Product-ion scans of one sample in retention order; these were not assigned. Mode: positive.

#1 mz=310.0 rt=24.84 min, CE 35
251.9	3
256.8	8
263.1	15
263.7	6
265.0	6
270.9	5
274.7	18
282.1	9
291.7	100
292.7	88
307.8	5

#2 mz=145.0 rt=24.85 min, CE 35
144.5	100
145.5	1

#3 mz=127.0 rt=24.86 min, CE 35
126.5	100
127.5	1

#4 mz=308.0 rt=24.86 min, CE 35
230.8	16
254.8	11
271.2	11
284.2	6
287.7	5
289.8	94
290.8	100

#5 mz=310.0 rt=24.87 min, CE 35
124.1	4
251.0	6
252.0	2
264.8	4
267.7	12
281.8	4
289.8	8
291.7	100

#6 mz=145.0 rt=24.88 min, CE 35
144.6	100

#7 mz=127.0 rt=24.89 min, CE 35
126.5	100
127.5	2

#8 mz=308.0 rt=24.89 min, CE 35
197.2	33
248.9	68
250.0	14
289.8	100

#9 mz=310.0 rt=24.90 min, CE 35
278.0	28
281.8	20
289.2	30
292.2	100
292.9	46

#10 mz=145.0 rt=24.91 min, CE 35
144.5	100

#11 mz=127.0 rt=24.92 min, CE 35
98.9	100

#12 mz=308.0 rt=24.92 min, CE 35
174.8	18
249.7	31
257.8	48
272.7	100
287.0	45
287.9	43

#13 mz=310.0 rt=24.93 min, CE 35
194.9	25
264.7	9
281.7	93
292.8	100

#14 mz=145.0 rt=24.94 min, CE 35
131.8	100
133.8	14

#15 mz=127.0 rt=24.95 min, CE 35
126.6	100

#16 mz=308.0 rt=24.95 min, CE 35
84.9	68
187.9	36
198.9	50
233.9	58
247.9	61
265.7	43
266.8	100
291.3	29

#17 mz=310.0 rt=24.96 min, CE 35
264.9	11
292.8	100
301.1	55

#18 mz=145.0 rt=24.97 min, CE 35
144.7	100

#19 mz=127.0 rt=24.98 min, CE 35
126.7	100
127.5	1

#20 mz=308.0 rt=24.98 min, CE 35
178.8	7
222.8	2
233.9	12
246.9	10
264.9	2
266.8	12
272.3	18
289.7	100

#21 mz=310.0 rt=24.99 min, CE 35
212.8	26
216.0	18
250.0	16
251.8	10
263.9	100
268.0	33
268.8	16
281.7	28
288.3	25
290.7	21
293.1	17
299.3	81

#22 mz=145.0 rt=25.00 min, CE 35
144.5	100

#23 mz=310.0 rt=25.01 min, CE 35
125.9	35
207.9	19
220.2	71
251.9	79
267.0	6
268.7	94
273.8	17
274.8	11
281.9	100
282.7	34

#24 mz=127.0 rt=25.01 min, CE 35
126.6	100

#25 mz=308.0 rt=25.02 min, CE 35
180.8	4
289.7	73
290.7	100

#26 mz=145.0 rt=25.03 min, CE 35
144.7	100

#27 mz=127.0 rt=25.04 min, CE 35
126.6	100
127.5	1

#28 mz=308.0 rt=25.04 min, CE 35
173.1	34
265.7	77
271.7	100
306.0	28

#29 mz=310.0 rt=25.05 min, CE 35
165.9	4
235.9	7
245.9	11
250.9	22
267.8	35
281.8	29
288.9	35
292.7	100

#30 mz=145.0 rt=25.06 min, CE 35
126.0	1
144.7	100

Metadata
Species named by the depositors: Solanum lycopersicum
Mass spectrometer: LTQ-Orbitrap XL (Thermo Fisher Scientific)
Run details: cultivar: Micro-Tom; organism: Solanum lycopersicum; tissue: fruit
Title: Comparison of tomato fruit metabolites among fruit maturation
